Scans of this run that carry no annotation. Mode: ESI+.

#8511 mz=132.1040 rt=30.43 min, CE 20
x=86.098 y=100

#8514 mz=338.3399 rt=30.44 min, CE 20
x=90.056 y=100

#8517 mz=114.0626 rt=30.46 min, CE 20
x=70.066 y=100; x=114.066 y=92

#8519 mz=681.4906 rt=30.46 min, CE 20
x=663.457 y=100; x=664.459 y=49; x=607.397 y=21; x=665.460 y=13

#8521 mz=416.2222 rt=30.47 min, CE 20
x=119.086 y=100

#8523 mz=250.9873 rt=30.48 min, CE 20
x=223.976 y=100; x=241.987 y=87; x=196.964 y=69; x=250.989 y=46

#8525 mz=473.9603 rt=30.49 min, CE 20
x=464.958 y=100; x=473.959 y=70

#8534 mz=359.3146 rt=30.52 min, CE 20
x=163.075 y=100

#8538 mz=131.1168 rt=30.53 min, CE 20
x=86.097 y=100; x=131.118 y=60

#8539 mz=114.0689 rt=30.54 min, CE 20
x=114.066 y=100; x=70.066 y=71

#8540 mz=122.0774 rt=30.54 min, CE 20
x=122.098 y=100

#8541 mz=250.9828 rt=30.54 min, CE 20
x=223.975 y=100; x=241.988 y=83; x=196.966 y=51

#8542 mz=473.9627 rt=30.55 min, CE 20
x=473.959 y=100; x=464.956 y=94

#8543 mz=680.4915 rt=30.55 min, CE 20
x=663.456 y=100; x=664.463 y=49; x=665.464 y=15; x=607.394 y=14

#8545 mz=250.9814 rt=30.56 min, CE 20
x=223.977 y=100; x=241.987 y=96; x=196.965 y=51

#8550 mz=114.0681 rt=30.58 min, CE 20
x=70.066 y=100; x=114.066 y=96

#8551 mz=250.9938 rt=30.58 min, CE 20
x=223.975 y=100; x=241.987 y=92; x=196.964 y=61

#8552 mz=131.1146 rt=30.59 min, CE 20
x=86.097 y=100

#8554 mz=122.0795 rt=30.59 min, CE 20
x=122.096 y=100

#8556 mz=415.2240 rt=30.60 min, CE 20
x=119.085 y=100

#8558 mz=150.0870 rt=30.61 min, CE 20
x=150.090 y=100

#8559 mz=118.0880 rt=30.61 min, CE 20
x=72.081 y=100

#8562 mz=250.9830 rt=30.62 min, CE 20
x=241.988 y=100; x=223.976 y=88; x=196.964 y=81

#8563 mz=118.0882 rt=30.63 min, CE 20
x=72.082 y=100

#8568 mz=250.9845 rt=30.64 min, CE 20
x=241.987 y=100; x=223.976 y=92; x=196.965 y=63

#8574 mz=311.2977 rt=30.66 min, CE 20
x=91.055 y=100; x=149.022 y=30

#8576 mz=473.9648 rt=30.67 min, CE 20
x=473.960 y=100; x=464.960 y=92

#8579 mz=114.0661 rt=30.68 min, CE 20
x=70.066 y=100; x=114.066 y=60

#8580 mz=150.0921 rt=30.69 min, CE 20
x=150.089 y=100

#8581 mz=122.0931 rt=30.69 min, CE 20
x=122.096 y=100

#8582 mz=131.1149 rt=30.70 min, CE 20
x=86.098 y=100; x=131.117 y=50

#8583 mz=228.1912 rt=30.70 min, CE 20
x=95.087 y=100; x=109.101 y=71; x=81.071 y=51

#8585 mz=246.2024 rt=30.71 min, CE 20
x=246.208 y=100

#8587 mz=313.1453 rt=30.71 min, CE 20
x=91.055 y=100

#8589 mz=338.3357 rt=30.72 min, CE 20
x=90.056 y=100

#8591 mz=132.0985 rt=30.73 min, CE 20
x=86.097 y=100

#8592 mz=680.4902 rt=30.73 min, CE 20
x=663.457 y=100; x=664.459 y=49; x=607.394 y=23; x=665.458 y=12

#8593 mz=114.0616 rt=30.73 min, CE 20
x=70.066 y=100

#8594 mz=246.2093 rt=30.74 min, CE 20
x=246.205 y=100

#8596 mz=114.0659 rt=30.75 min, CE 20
x=114.066 y=100; x=70.066 y=70

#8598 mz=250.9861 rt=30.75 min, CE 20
x=223.977 y=100; x=241.987 y=68; x=196.965 y=60; x=250.988 y=40

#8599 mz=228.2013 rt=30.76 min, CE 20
x=95.086 y=100; x=109.102 y=45; x=67.055 y=42; x=81.070 y=34

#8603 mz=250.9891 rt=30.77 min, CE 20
x=223.976 y=100; x=241.988 y=67; x=196.965 y=66; x=250.987 y=61

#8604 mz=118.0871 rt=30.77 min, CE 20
x=72.082 y=100

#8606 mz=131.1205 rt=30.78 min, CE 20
x=86.098 y=100

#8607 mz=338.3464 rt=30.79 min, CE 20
x=90.056 y=100

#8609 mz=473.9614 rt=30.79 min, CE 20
x=473.960 y=100; x=464.956 y=60

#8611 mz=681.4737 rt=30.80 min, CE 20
x=663.457 y=100; x=664.459 y=47; x=607.394 y=14

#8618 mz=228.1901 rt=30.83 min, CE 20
x=95.086 y=100; x=109.102 y=65; x=81.070 y=61; x=83.086 y=50

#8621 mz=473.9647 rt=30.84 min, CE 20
x=473.961 y=100; x=464.958 y=64

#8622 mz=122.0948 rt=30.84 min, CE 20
x=122.096 y=100

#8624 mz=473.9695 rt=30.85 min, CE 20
x=464.958 y=100

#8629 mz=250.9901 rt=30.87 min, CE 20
x=223.977 y=100; x=241.987 y=75; x=196.965 y=49; x=250.987 y=41

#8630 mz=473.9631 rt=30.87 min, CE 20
x=473.961 y=100; x=464.961 y=88

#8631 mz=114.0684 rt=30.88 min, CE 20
x=114.066 y=100; x=70.065 y=82

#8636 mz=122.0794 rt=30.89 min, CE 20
x=122.096 y=100

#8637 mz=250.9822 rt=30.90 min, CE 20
x=223.976 y=100; x=241.988 y=83; x=196.964 y=71

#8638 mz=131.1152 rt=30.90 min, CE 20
x=86.097 y=100

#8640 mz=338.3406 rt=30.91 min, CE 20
x=90.055 y=100; x=338.346 y=96

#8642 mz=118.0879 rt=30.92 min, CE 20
x=72.082 y=100

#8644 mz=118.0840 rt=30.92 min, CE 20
x=72.081 y=100

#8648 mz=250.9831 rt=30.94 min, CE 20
x=223.976 y=100; x=241.988 y=89; x=196.964 y=44

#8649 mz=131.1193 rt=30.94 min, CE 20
x=86.097 y=100; x=131.118 y=28

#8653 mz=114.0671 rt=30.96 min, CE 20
x=114.067 y=100

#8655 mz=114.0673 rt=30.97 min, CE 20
x=114.067 y=100; x=70.066 y=69

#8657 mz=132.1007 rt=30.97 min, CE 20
x=86.097 y=100

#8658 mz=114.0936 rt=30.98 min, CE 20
x=70.065 y=100

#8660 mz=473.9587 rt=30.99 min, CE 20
x=473.959 y=100; x=464.966 y=47

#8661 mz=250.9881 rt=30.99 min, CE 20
x=223.976 y=100; x=241.988 y=63; x=196.965 y=52; x=250.988 y=45

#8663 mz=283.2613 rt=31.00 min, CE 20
x=265.003 y=100; x=241.989 y=77

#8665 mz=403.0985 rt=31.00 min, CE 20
x=403.096 y=100

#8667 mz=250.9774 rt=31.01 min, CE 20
x=223.977 y=100; x=241.988 y=75; x=196.965 y=58

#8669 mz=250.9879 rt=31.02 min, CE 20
x=223.976 y=100; x=241.988 y=86; x=196.965 y=58; x=250.988 y=48

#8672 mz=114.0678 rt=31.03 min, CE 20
x=114.067 y=100

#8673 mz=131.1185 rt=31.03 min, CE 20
x=86.098 y=100; x=131.118 y=45

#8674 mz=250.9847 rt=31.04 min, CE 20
x=241.987 y=100; x=223.978 y=88; x=196.964 y=51

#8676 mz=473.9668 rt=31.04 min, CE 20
x=464.960 y=100

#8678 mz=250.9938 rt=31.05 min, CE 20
x=241.988 y=100; x=223.976 y=96; x=196.964 y=46

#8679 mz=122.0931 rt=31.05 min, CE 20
x=122.096 y=100

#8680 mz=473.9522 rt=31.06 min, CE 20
x=473.957 y=100; x=464.956 y=57

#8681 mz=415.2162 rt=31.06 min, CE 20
x=119.085 y=100

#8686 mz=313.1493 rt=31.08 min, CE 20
x=91.055 y=100; x=311.201 y=36

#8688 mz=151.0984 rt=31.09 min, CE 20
x=150.090 y=100

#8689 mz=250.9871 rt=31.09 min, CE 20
x=241.989 y=100; x=223.976 y=99; x=196.964 y=72; x=250.988 y=60

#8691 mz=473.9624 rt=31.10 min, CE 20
x=473.958 y=100; x=464.960 y=76

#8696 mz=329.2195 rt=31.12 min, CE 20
x=91.055 y=100

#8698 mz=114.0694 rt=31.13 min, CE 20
x=70.066 y=100; x=114.066 y=79

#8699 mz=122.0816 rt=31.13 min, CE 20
x=122.097 y=100

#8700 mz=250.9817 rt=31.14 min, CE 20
x=223.976 y=100; x=241.988 y=83; x=196.965 y=30

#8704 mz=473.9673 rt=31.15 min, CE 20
x=464.961 y=100

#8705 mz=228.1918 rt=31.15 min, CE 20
x=95.086 y=100; x=81.070 y=64; x=109.102 y=44

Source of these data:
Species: Homo sapiens
MS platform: Bruker Impact II QqTOF
Material: serum
Method: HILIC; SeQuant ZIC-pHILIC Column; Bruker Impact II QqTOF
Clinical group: compensated NAFLD-related cirrhosis
Sample: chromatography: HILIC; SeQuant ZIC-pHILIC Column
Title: Cirrhosis-related metabolomics study
Repository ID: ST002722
